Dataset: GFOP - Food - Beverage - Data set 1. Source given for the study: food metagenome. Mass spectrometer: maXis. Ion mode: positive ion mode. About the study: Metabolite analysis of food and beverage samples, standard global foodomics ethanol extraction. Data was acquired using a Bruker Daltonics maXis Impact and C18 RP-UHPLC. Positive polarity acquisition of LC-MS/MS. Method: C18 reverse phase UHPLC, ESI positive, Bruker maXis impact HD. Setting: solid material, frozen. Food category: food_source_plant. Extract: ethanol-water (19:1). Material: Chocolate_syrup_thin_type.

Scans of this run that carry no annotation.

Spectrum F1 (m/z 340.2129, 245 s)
73.032 4
91.054 3
110.072 7
119.049 8
120.084 3
121.069 4
123.045 10
134.062 6
135.046 6
147.046 14
156.177 15
158.096 4
162.094 4
163.040 11
163.079 3
179.035 4
179.121 3
191.035 100
192.039 11
195.094 3
205.051 5
213.106 4
221.045 6
228.072 4
255.152 5
269.131 3
338.157 3
338.215 4

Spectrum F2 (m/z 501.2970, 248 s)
87.046 30
89.060 82
95.051 16
99.045 14
111.044 41
113.060 15
120.080 17
123.045 9
131.070 9
133.087 100
134.096 8
136.075 8
137.061 29
151.037 7
151.101 11
155.072 57
166.086 12
175.097 13
177.115 36
194.087 9
195.124 21
199.094 15
201.058 8
239.155 10
243.124 19
262.070 7
287.152 11
305.084 8
331.177 13
337.109 9
350.142 16
351.144 8
375.209 8
498.258 11
498.755 8
499.260 14

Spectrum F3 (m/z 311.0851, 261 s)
92.050 17
108.045 34
127.052 4
141.056 5
154.061 10
155.070 8
156.013 39
156.078 100
157.081 5
173.060 8
218.025 8
230.080 6
245.106 11
311.083 22

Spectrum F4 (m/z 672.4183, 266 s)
87.046 10
89.061 48
95.050 6
99.044 6
111.045 9
113.061 6
131.071 9
133.087 100
134.090 7
137.060 6
155.072 15
175.098 7
177.114 45
195.122 6
199.098 9
217.108 9
221.141 7
239.152 11
243.123 7
261.135 9
283.180 10
287.151 14
305.162 15
327.205 10
331.177 8
349.187 13
375.212 9
393.216 17
419.236 8
437.241 20
463.261 6
481.269 24
482.269 6
525.294 18
526.300 6
569.321 10

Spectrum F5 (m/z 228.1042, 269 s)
80.051 3
107.049 43
108.051 4
115.053 3
121.077 17
122.084 100
123.091 33
135.093 5
149.071 4
165.071 6
167.076 8
180.082 10
181.085 5
182.098 29
183.102 4
214.109 5
228.104 6

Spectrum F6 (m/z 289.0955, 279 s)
91.055 7
121.079 13
122.084 29
132.082 11
134.087 6
135.045 5
135.092 20
137.108 7
143.080 5
153.019 9
159.093 39
160.101 10
163.087 13
165.105 6
176.074 5
178.111 15
182.109 8
212.130 9
213.140 27
214.144 6
225.141 10
227.121 5
251.158 13
252.165 5
269.166 46
270.169 10
287.011 6
287.058 100
287.131 5
287.177 21

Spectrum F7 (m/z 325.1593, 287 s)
103.055 6
105.070 18
120.081 47
121.083 6
127.042 5
130.069 5
131.051 4
132.082 72
133.083 7
178.088 100
179.091 6
194.125 5
222.118 5
279.118 8
323.181 14

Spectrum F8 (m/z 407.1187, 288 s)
119.049 7
119.075 3
120.083 5
121.025 4
123.046 22
147.047 30
148.049 4
159.086 6
173.062 3
185.064 4
205.099 4
212.130 3
213.055 7
215.072 4
227.073 24
228.074 4
241.049 4
253.051 4
255.069 100
255.126 3
256.072 19
257.081 7
263.084 45
264.092 9
281.094 16
282.101 4
291.077 5
309.093 10
379.125 3
405.248 4
407.124 3

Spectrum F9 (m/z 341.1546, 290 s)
98.061 31
115.055 16
165.070 11
167.077 6
168.078 4
170.097 9
180.084 6
181.091 3
182.056 3
182.098 67
183.101 8
198.094 5
204.091 4
210.094 100
211.098 14
295.151 5

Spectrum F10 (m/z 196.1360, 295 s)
107.052 11
108.046 18
110.071 15
112.076 5
123.042 12
135.048 11
138.067 100
139.067 6
151.065 24
152.074 6
194.120 11
196.135 24

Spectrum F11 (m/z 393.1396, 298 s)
115.055 5
119.051 6
123.045 43
135.044 4
141.070 3
143.049 3
143.086 5
145.067 8
147.046 38
153.068 4
161.062 10
163.041 9
165.057 10
171.046 17
171.082 15
172.084 4
179.072 4
189.056 4
207.069 8
223.081 4
229.093 3
241.089 100
242.093 18

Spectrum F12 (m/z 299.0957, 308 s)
95.050 4
107.050 100
108.054 6
122.062 4
193.052 66
194.055 8
299.095 26

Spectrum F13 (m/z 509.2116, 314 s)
182.108 5
263.086 50
264.092 9
281.098 32
282.096 6
291.080 15
309.092 100
310.098 14
317.067 13
362.156 84
363.159 23
506.228 5
507.281 7

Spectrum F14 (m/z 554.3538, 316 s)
104.108 21
125.001 4
184.075 100
185.079 8
405.068 11
536.339 9
554.354 34

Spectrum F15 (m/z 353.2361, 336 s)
105.070 2
108.044 2
115.056 2
119.066 3
134.097 21
150.093 3
162.093 46
163.094 3
170.095 3
174.130 39
175.131 3
182.098 6
184.115 3
190.089 4
210.095 19
253.175 2
281.170 8
309.165 24
310.168 2
335.224 7
351.223 6
353.235 100

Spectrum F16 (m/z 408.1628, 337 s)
206.085 4
235.090 4
263.086 100
264.089 17
281.097 34
282.100 5
291.081 5
309.093 26
310.099 5
408.164 6

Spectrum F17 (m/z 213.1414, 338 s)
121.078 12
122.085 100
123.087 6
135.094 6
213.142 41

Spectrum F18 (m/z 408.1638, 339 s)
150.095 11
219.151 8
263.085 100
264.090 25
281.098 34
282.097 8
291.078 9
309.092 29
408.161 8

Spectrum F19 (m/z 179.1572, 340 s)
108.065 5
121.078 29
122.085 100
123.093 75
124.097 4
135.093 16
136.101 11
137.110 7
138.068 4
149.111 5
164.133 5
179.156 43

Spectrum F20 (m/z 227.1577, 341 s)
135.093 13
136.101 100
137.105 7
227.157 38

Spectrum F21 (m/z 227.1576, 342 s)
135.094 20
136.100 100
137.106 6
227.158 35

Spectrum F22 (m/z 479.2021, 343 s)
205.080 5
233.075 18
234.080 4
251.084 53
252.091 13
261.069 19
262.069 6
279.081 96
280.085 20
314.143 3
332.145 100
333.148 27
334.150 4

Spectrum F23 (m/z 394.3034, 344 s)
81.071 5
95.087 4
96.045 100
97.049 9
98.983 3
109.103 5
123.117 5
137.135 4
141.130 6
245.228 4
394.303 94

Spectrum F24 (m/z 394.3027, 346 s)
96.046 100
97.047 7
141.132 5
263.244 3
394.303 71

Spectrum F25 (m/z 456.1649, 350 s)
206.086 4
263.086 100
264.089 18
281.097 40
282.102 8
291.081 7
309.093 29
310.097 5
410.161 3
456.166 9

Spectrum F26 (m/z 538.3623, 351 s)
104.108 23
125.003 5
184.076 100
185.079 9
258.118 4
518.332 11
519.338 4
520.345 4
538.364 29

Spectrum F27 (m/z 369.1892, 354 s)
105.072 5
115.054 6
132.083 4
134.061 4
148.113 11
165.073 8
167.076 4
170.100 4
176.109 12
180.083 3
181.092 3
182.100 34
183.103 6
188.146 24
189.148 4
198.096 5
210.096 100
211.098 15
238.092 6
295.187 10
323.182 15

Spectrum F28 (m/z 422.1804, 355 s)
206.084 3
263.087 100
264.089 16
281.096 37
282.099 6
291.082 4
309.092 30
310.096 4
376.173 4
422.181 7

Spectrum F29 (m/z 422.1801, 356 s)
142.951 3
182.098 4
206.086 4
210.095 7
263.086 100
264.088 12
281.099 37
282.100 7
291.084 7
309.095 35
310.094 3
422.177 7

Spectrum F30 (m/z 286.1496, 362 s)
115.055 17
135.046 30
143.051 22
151.101 3
159.048 6
171.047 22
173.062 9
201.058 100
202.062 10
286.150 12
